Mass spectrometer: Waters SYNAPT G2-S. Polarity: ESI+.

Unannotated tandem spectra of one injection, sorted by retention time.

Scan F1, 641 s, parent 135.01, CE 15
{78.98, 32}
{80.98, 45}
{125.36, 100}

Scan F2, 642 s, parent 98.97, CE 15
{60.41, 57}
{65.64, 34}
{66.41, 44}
{68.15, 63}
{68.43, 63}
{82.82, 32}
{83.50, 35}
{84.65, 29}
{86.35, 100}
{88.12, 24}
{95.03, 30}
{96.08, 33}
{97.07, 24}

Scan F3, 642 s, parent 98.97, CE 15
{92.22, 100}

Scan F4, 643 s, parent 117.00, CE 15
{65.78, 29}
{67.26, 26}
{69.77, 50}
{70.72, 63}
{74.64, 31}
{77.14, 29}
{80.61, 100}
{87.79, 27}
{91.01, 28}
{91.02, 29}
{97.09, 47}
{99.61, 26}
{100.21, 39}
{101.54, 27}
{102.91, 31}
{103.97, 84}
{104.96, 42}
{107.19, 30}
{108.51, 65}
{110.82, 36}
{111.36, 54}
{113.28, 98}

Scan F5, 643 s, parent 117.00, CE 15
{75.27, 100}
{97.73, 43}
{112.87, 48}

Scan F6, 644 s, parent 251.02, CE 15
{54.13, 30}
{54.24, 30}
{57.92, 35}
{58.40, 38}
{58.89, 32}
{66.72, 69}
{71.30, 35}
{75.21, 47}
{76.42, 29}
{79.93, 34}
{82.89, 100}
{84.14, 34}
{92.17, 46}
{92.86, 30}
{96.32, 38}
{111.72, 91}
{119.91, 70}
{126.62, 32}
{135.44, 41}
{138.95, 47}
{139.75, 28}
{156.96, 32}
{158.78, 30}
{177.96, 32}
{201.37, 32}
{210.85, 35}
{244.12, 51}
{247.83, 46}

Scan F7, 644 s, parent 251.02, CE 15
{55.41, 49}
{83.06, 28}
{92.59, 47}
{93.00, 66}
{93.29, 40}
{127.77, 47}
{138.95, 100}
{148.84, 66}
{152.71, 79}
{154.93, 36}
{155.58, 42}
{159.04, 34}
{159.41, 38}
{171.93, 42}
{194.98, 40}
{225.09, 26}
{237.05, 57}

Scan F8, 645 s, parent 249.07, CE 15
{58.95, 33}
{77.83, 69}
{80.93, 62}
{88.25, 64}
{98.17, 45}
{107.77, 40}
{116.16, 48}
{117.00, 42}
{121.77, 41}
{122.95, 49}
{123.43, 57}
{127.95, 32}
{128.89, 44}
{130.69, 48}
{131.25, 44}
{133.77, 48}
{137.27, 56}
{138.95, 33}
{142.95, 49}
{146.44, 34}
{159.59, 45}
{176.76, 37}
{196.25, 39}
{197.76, 100}
{201.57, 39}
{208.91, 45}
{209.03, 82}
{222.88, 51}

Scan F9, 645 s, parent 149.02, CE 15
{64.88, 62}
{77.00, 77}
{90.14, 69}
{132.99, 100}

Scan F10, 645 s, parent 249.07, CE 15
{115.02, 47}
{131.07, 94}
{135.01, 100}
{185.28, 88}
{196.93, 66}
{221.19, 69}

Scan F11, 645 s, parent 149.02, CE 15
{96.99, 79}
{102.08, 48}
{107.45, 100}

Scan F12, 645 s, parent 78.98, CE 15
{58.86, 100}

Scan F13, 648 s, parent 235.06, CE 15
{55.06, 98}
{56.05, 36}
{71.53, 25}
{78.98, 37}
{113.00, 44}
{116.01, 43}
{122.96, 48}
{131.14, 41}
{138.95, 100}
{138.97, 31}
{139.95, 44}
{159.05, 38}
{167.01, 31}
{190.34, 51}
{192.39, 23}
{194.27, 34}
{199.10, 25}
{220.01, 25}
{229.31, 46}
{232.27, 43}
{235.00, 28}
{235.05, 36}

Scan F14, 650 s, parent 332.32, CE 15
{91.05, 11}
{122.96, 7}
{138.95, 40}
{149.97, 5}
{152.97, 4}
{156.96, 30}
{159.04, 7}
{159.05, 4}
{162.99, 20}
{163.98, 10}
{164.97, 13}
{166.98, 4}
{178.02, 5}
{180.99, 5}
{189.00, 5}
{191.98, 6}
{194.97, 6}
{194.98, 5}
{198.91, 5}
{202.98, 7}
{217.05, 7}
{218.92, 4}
{219.01, 9}
{240.26, 58}
{240.73, 4}
{241.27, 5}
{261.05, 13}
{332.32, 100}

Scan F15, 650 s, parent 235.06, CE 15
{68.27, 29}
{98.01, 27}
{102.21, 29}
{131.01, 57}
{138.95, 76}
{143.03, 29}
{156.96, 100}
{159.04, 55}
{161.08, 29}
{194.97, 29}
{209.29, 29}
{219.01, 49}
{235.06, 90}

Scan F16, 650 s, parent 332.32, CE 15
{71.07, 7}
{91.05, 29}
{122.95, 16}
{136.97, 6}
{138.95, 34}
{138.97, 5}
{141.03, 5}
{153.10, 4}
{156.96, 18}
{159.04, 5}
{162.98, 6}
{164.96, 9}
{176.96, 5}
{190.98, 10}
{194.98, 5}
{201.00, 10}
{202.98, 5}
{219.01, 10}
{220.01, 5}
{240.27, 50}
{241.26, 8}
{241.27, 4}
{259.04, 5}
{261.05, 7}
{261.06, 11}
{296.88, 8}
{332.16, 8}
{332.32, 100}

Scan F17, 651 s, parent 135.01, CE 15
{50.35, 100}
{51.39, 43}
{52.86, 65}
{53.66, 33}
{56.89, 28}
{61.73, 39}
{61.82, 82}
{63.77, 33}
{65.98, 46}
{67.15, 41}
{68.57, 36}
{70.81, 44}
{70.98, 56}
{72.22, 68}
{84.56, 39}
{90.01, 50}
{99.35, 42}
{99.63, 43}
{102.23, 44}
{110.08, 38}
{112.10, 33}
{117.14, 36}
{122.75, 42}
{124.16, 25}
{129.83, 31}
{131.13, 38}
{133.01, 53}
{135.01, 39}

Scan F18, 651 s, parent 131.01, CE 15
{104.01, 100}
{105.00, 64}

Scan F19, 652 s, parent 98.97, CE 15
{50.37, 100}
{50.44, 24}
{54.06, 36}
{54.60, 33}
{57.35, 29}
{60.69, 75}
{68.34, 26}
{71.69, 34}
{74.76, 37}
{74.83, 29}
{76.84, 35}
{85.52, 73}
{86.57, 20}
{90.63, 25}
{92.67, 31}
{99.31, 28}

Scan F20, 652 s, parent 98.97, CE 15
{75.79, 74}
{93.22, 100}

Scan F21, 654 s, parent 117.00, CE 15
{53.56, 58}
{59.49, 35}
{60.45, 30}
{62.69, 37}
{62.93, 62}
{64.32, 63}
{68.24, 65}
{70.54, 28}
{75.41, 49}
{79.02, 61}
{81.39, 37}
{83.34, 32}
{87.92, 23}
{88.44, 49}
{93.36, 44}
{94.48, 42}
{96.63, 28}
{104.85, 100}
{109.66, 34}
{110.26, 34}

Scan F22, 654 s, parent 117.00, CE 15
{71.44, 62}
{88.87, 79}
{90.79, 100}

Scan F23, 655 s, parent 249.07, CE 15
{55.58, 27}
{60.71, 42}
{60.85, 27}
{72.57, 44}
{82.60, 39}
{98.96, 44}
{112.01, 37}
{112.55, 42}
{115.30, 100}
{115.89, 29}
{117.00, 25}
{117.61, 55}
{119.64, 31}
{124.39, 28}
{126.35, 41}
{129.11, 25}
{131.28, 30}
{132.03, 74}
{139.11, 36}
{144.10, 27}
{147.61, 34}
{159.53, 35}
{181.61, 51}
{183.50, 31}
{201.06, 45}
{211.92, 30}
{224.04, 48}
{225.04, 56}

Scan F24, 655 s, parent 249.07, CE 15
{64.84, 100}
{71.50, 48}
{73.83, 42}
{116.12, 33}
{118.01, 31}
{122.78, 38}
{156.65, 54}
{189.26, 50}
{193.95, 75}
{212.29, 27}
{231.06, 79}
{246.44, 67}

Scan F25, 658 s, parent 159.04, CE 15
{50.57, 82}
{53.50, 26}
{54.53, 30}
{58.88, 36}
{65.55, 31}
{65.63, 28}
{67.85, 39}
{72.45, 35}
{74.62, 36}
{78.98, 56}
{82.85, 32}
{92.78, 100}
{96.65, 45}
{97.01, 37}
{99.83, 27}
{103.02, 67}
{111.02, 25}
{113.00, 51}
{117.00, 27}
{117.18, 28}
{117.85, 25}
{117.89, 21}
{119.52, 26}
{129.04, 18}
{131.01, 39}
{141.04, 27}
{155.69, 36}
{159.05, 60}

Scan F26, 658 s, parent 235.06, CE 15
{120.94, 22}
{125.56, 26}
{134.60, 82}
{138.95, 100}
{139.95, 43}
{156.96, 49}
{165.96, 25}
{166.53, 26}
{166.94, 28}
{175.90, 46}
{182.27, 25}
{191.42, 23}
{193.27, 35}
{195.65, 23}
{219.01, 34}
{231.04, 31}
{234.68, 28}

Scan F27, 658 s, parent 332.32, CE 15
{81.07, 4}
{91.05, 14}
{122.95, 10}
{138.95, 8}
{138.95, 10}
{146.95, 3}
{146.99, 5}
{156.96, 17}
{158.97, 5}
{159.04, 3}
{159.05, 3}
{162.98, 13}
{163.99, 3}
{174.99, 3}
{189.00, 5}
{190.98, 5}
{198.99, 3}
{201.00, 5}
{219.01, 9}
{219.01, 5}
{220.99, 3}
{240.26, 49}
{241.27, 7}
{256.89, 4}
{261.06, 12}
{273.55, 7}
{305.22, 4}
{332.33, 100}

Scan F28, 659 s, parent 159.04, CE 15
{78.98, 66}
{88.03, 34}
{111.03, 20}
{113.00, 17}
{113.01, 30}
{114.01, 27}
{117.00, 100}
{130.04, 23}
{131.01, 46}
{132.01, 30}
{133.03, 17}
{159.04, 48}
{159.05, 38}

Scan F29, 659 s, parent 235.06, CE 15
{69.50, 27}
{78.98, 61}
{101.83, 23}
{122.93, 68}
{130.13, 23}
{131.01, 68}
{138.95, 43}
{138.95, 50}
{156.96, 47}
{159.05, 82}
{174.97, 26}
{177.00, 37}
{178.13, 35}
{194.98, 29}
{195.32, 32}
{198.47, 31}
{199.08, 31}
{201.00, 44}
{202.91, 24}
{235.06, 100}

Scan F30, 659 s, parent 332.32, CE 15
{81.07, 5}
{91.05, 10}
{113.11, 6}
{117.81, 5}
{122.95, 12}
{122.96, 8}
{138.95, 46}
{140.96, 7}
{146.95, 5}
{146.96, 9}
{156.15, 5}
{156.96, 8}
{162.98, 5}
{164.96, 6}
{172.97, 4}
{174.99, 4}
{200.91, 4}
{201.00, 11}
{201.01, 7}
{208.99, 4}
{213.24, 4}
{219.01, 17}
{220.99, 7}
{240.26, 23}
{241.27, 6}
{261.05, 12}
{285.62, 5}
{332.32, 100}

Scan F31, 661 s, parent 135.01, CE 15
{50.12, 100}
{56.54, 47}
{56.83, 54}
{57.82, 49}
{64.23, 60}
{68.93, 86}
{81.30, 36}
{83.45, 60}
{83.46, 31}
{88.87, 44}
{95.16, 33}
{97.12, 24}
{99.32, 26}
{109.08, 37}
{116.12, 25}
{118.69, 26}
{119.63, 50}
{120.06, 32}
{122.08, 76}
{124.60, 25}
{124.69, 57}
{132.77, 44}
{134.82, 71}

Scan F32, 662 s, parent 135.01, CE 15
{50.90, 54}
{74.09, 39}
{78.98, 98}
{86.52, 34}
{105.00, 52}
{135.39, 100}

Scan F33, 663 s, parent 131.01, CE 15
{78.98, 53}
{115.02, 100}

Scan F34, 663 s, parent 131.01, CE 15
{130.16, 100}
{131.01, 80}

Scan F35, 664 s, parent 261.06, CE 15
{51.90, 67}
{53.22, 43}
{56.16, 44}
{56.21, 59}
{76.42, 39}
{87.19, 99}
{97.45, 46}
{98.51, 57}
{100.38, 69}
{115.29, 40}
{116.61, 39}
{116.89, 51}
{122.95, 36}
{143.08, 48}
{144.78, 42}
{146.96, 34}
{160.32, 39}
{166.80, 38}
{180.01, 36}
{199.70, 38}
{213.76, 53}
{214.59, 44}
{233.68, 53}
{235.06, 100}
{251.03, 36}
{252.08, 32}
{254.73, 39}
{257.35, 56}

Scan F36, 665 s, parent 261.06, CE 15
{58.65, 25}
{60.46, 22}
{129.11, 100}
{138.95, 43}
{142.78, 40}
{153.02, 43}
{164.98, 44}
{165.64, 22}
{189.18, 24}
{196.85, 44}
{202.26, 24}
{210.36, 24}
{240.38, 25}
{245.16, 22}
{247.10, 33}

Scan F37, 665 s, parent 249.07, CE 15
{50.11, 34}
{53.21, 27}
{66.60, 25}
{79.43, 39}
{87.52, 34}
{88.07, 47}
{112.43, 28}
{117.00, 26}
{119.33, 38}
{125.75, 25}
{131.15, 32}
{134.52, 100}
{136.62, 31}
{137.42, 38}
{149.09, 25}
{152.09, 22}
{167.13, 28}
{170.11, 50}
{190.20, 25}
{190.27, 27}
{209.52, 63}
{214.80, 37}
{217.45, 48}
{221.41, 35}
{235.06, 21}
{235.20, 30}
{236.36, 29}
{240.09, 38}

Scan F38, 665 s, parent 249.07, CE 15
{104.70, 21}
{123.01, 36}
{128.87, 29}
{136.52, 15}
{138.09, 16}
{159.04, 23}
{165.86, 17}
{181.07, 17}
{181.25, 44}
{195.42, 39}
{218.87, 27}
{231.98, 100}
{232.32, 15}
{234.12, 21}
{235.68, 58}

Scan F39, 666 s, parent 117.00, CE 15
{51.81, 51}
{56.04, 54}
{57.98, 100}
{61.90, 82}
{64.53, 93}
{66.14, 36}
{68.78, 31}
{72.30, 71}
{74.81, 33}
{77.22, 61}
{80.65, 38}
{83.71, 70}
{91.70, 54}
{96.23, 39}
{96.61, 46}
{97.79, 36}
{104.68, 36}
{112.32, 31}
{116.82, 38}

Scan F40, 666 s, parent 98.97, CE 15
{68.57, 73}
{72.59, 100}

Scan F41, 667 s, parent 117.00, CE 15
{83.47, 93}
{116.71, 100}

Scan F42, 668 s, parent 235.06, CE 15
{54.50, 23}
{68.05, 16}
{78.76, 28}
{87.27, 17}
{94.87, 16}
{99.28, 34}
{104.95, 20}
{105.00, 45}
{106.00, 21}
{111.02, 62}
{123.55, 21}
{128.63, 24}
{138.94, 25}
{138.95, 53}
{156.96, 17}
{157.93, 100}
{162.98, 44}
{170.44, 17}
{174.98, 19}
{185.60, 17}
{191.98, 35}
{201.00, 19}
{205.14, 31}
{205.80, 21}
{218.05, 30}
{235.18, 22}

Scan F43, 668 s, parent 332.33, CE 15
{78.98, 5}
{79.05, 10}
{91.05, 8}
{122.95, 8}
{138.95, 35}
{140.97, 5}
{156.96, 15}
{159.05, 4}
{162.98, 4}
{164.96, 7}
{166.95, 5}
{175.99, 3}
{181.00, 3}
{186.98, 6}
{190.98, 7}
{194.97, 6}
{201.00, 5}
{202.98, 9}
{203.98, 3}
{219.01, 13}
{232.99, 4}
{240.26, 54}
{241.27, 17}
{261.05, 5}
{261.06, 18}
{262.05, 8}
{265.12, 3}
{332.33, 100}

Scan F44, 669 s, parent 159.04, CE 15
{82.16, 37}
{85.27, 29}
{87.02, 51}
{103.02, 49}
{113.00, 100}
{114.01, 44}
{117.00, 89}
{117.00, 26}
{118.00, 30}
{131.01, 28}
{159.04, 44}

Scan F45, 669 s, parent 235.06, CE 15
{78.98, 63}
{83.06, 27}
{100.07, 42}
{102.78, 27}
{104.94, 22}
{120.94, 19}
{133.03, 22}
{135.09, 40}
{138.95, 78}
{146.95, 55}
{146.96, 13}
{156.96, 27}
{159.04, 26}
{160.39, 26}
{187.14, 35}
{190.98, 75}
{195.97, 27}
{235.06, 100}

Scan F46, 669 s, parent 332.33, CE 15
{79.05, 4}
{81.07, 8}
{91.05, 9}
{92.06, 6}
{104.94, 5}
{122.95, 13}
{131.01, 6}
{136.97, 8}
{138.95, 55}
{140.97, 6}
{156.96, 5}
{159.04, 7}
{162.99, 10}
{164.96, 4}
{181.00, 12}
{190.98, 8}
{191.98, 4}
{201.00, 7}
{202.98, 6}
{214.98, 4}
{219.02, 5}
{226.20, 5}
{240.26, 48}
{240.86, 4}
{241.27, 10}
{242.27, 4}
{261.06, 5}
{332.32, 100}

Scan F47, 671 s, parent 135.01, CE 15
{51.05, 18}
{52.20, 20}
{53.86, 41}
{54.70, 21}
{57.11, 28}
{60.19, 45}
{61.06, 41}
{62.85, 19}
{70.55, 41}
{73.24, 23}
{78.98, 29}
{79.20, 60}
{92.86, 17}
{101.20, 64}
{103.99, 35}
{107.02, 25}
{108.67, 75}
{110.24, 35}
{111.37, 19}
{116.53, 31}
{118.18, 100}
{128.48, 19}
{129.15, 18}
{135.01, 28}

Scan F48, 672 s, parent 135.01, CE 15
{63.55, 82}
{93.37, 62}
{99.83, 38}
{105.00, 95}
{135.01, 100}

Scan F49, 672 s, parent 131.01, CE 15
{52.05, 63}
{52.92, 26}
{53.41, 36}
{59.53, 39}
{62.62, 60}
{69.85, 48}
{71.89, 20}
{73.00, 56}
{74.46, 39}
{78.93, 18}
{80.06, 24}
{81.53, 75}
{86.55, 45}
{91.81, 43}
{95.38, 36}
{96.11, 17}
{103.41, 62}
{105.27, 46}
{105.32, 52}
{107.41, 52}
{111.58, 51}
{113.08, 100}
{123.57, 33}
{128.73, 76}
{130.97, 18}
{131.01, 27}
{131.02, 26}
{131.07, 35}

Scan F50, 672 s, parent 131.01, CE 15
{53.20, 100}
{62.99, 77}
{63.49, 76}
{66.88, 54}
{77.46, 85}
{81.03, 54}
{103.02, 58}
{105.14, 58}
{115.48, 54}

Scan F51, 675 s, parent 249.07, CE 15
{56.57, 47}
{68.40, 48}
{70.58, 59}
{77.42, 100}
{92.12, 48}
{102.60, 50}
{121.38, 42}
{138.42, 38}
{141.23, 49}
{144.46, 68}
{144.89, 47}
{159.63, 43}
{161.84, 60}
{171.71, 56}
{192.16, 63}
{192.56, 56}
{203.05, 38}
{204.14, 52}
{205.84, 70}
{212.66, 37}
{213.39, 79}
{213.75, 88}
{216.94, 80}
{217.55, 57}
{242.33, 39}
{245.89, 77}
{246.92, 51}
{249.07, 50}
